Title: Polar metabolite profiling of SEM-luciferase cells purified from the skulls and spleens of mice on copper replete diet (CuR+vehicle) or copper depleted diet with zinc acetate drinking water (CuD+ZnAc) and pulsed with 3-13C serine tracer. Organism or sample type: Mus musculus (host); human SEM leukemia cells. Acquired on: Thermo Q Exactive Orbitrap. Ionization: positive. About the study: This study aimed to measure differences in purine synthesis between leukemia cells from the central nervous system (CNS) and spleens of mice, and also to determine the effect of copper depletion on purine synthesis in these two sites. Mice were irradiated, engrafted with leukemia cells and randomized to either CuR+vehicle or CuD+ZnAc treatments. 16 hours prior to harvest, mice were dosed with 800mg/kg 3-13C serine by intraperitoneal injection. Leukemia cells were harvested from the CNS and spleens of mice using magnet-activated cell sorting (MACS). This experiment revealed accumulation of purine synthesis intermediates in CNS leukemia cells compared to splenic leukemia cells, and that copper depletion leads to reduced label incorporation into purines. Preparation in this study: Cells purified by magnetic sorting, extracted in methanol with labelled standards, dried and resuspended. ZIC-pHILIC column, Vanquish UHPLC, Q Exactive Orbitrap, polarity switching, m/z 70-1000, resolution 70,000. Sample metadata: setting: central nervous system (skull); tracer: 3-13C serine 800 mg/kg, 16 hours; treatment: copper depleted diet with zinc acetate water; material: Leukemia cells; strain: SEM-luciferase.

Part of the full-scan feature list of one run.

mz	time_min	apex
220.078	8.85	2.5e5
114.110	8.85	2.1e5
86.096	8.85	2.0e5
178.008	8.85	2.0e5
114.066	8.85	1.8e5
92.046	8.87	3.5e5
160.073	8.87	3.2e5
184.006	8.87	2.7e5
214.069	8.87	2.5e5
280.093	8.87	2.3e5
142.049	8.87	1.8e5
207.016	8.87	1.5e5
184.054	8.87	1.3e5
312.103	8.89	2.3e5
690.100	8.89	1.6e5
234.151	8.89	1.5e5
720.091	8.89	1.5e5
115.086	8.90	7.3e5
114.054	8.90	6.5e5
200.102	8.90	4.4e5
196.060	8.90	4.1e5
577.380	8.90	2.2e5
130.097	8.90	2.2e5
345.089	8.90	2.0e5
397.000	8.90	1.4e5
162.079	8.90	1.3e5
177.099	8.92	5.9e5
70.065	8.92	4.4e5
819.098	8.92	3.2e5
299.089	8.92	2.5e5
133.097	8.92	2.3e5
261.053	8.92	2.0e5
175.147	8.92	2.0e5
570.096	8.92	1.6e5
184.132	8.92	1.3e5
159.069	8.94	2.7e5
511.039	8.94	2.4e5
710.083	8.94	2.1e5
162.054	8.94	1.6e5
264.040	8.94	1.5e5
522.008	8.94	1.4e5
505.000	8.96	4.7e5
542.991	8.96	4.1e5
691.105	8.96	3.4e5
505.008	8.96	3.0e5
394.057	8.96	2.2e5
302.008	8.96	2.1e5
236.973	8.96	2.0e5
548.999	8.96	1.8e5
324.031	8.96	1.4e5
174.127	8.96	1.3e5
96.080	8.96	1.2e5
444.306	8.98	4.7e5
518.223	8.98	3.3e5
475.019	8.98	2.6e5
426.346	8.98	2.4e5
435.194	8.98	2.3e5
198.184	8.98	2.3e5
309.067	8.98	2.1e5
368.297	8.98	1.8e5
787.572	8.98	1.8e5
396.177	8.98	1.8e5
343.998	8.98	1.8e5
119.085	8.98	1.7e5
424.341	8.98	1.7e5
180.065	8.98	1.6e5
472.310	8.98	1.6e5
353.308	8.98	1.6e5
343.279	8.98	1.5e5
380.318	8.98	1.3e5
192.137	8.98	1.3e5
244.148	8.98	1.2e5
478.055	9.00	2.5e5
184.139	9.00	2.2e5
310.100	9.00	2.0e5
376.007	9.00	1.8e5
231.065	9.00	1.7e5
533.353	9.00	1.5e5
200.183	9.00	1.4e5
112.075	9.00	1.4e5
160.096	9.00	1.1e5
463.062	9.02	3.0e5
438.196	9.02	2.6e5
156.101	9.02	2.1e5
293.103	9.02	2.1e5
150.127	9.02	1.5e5
250.982	9.02	1.4e5
324.203	9.02	1.4e5
186.148	9.02	1.3e5
228.228	9.02	1.3e5
216.083	9.04	2.3e5
407.060	9.04	2.1e5
150.112	9.04	1.9e5
328.096	9.04	1.6e5
411.355	9.04	1.6e5
386.143	9.04	1.4e5
538.044	9.04	1.3e5
131.162	9.06	5.7e5
347.056	9.06	3.9e5
184.005	9.06	1.9e5
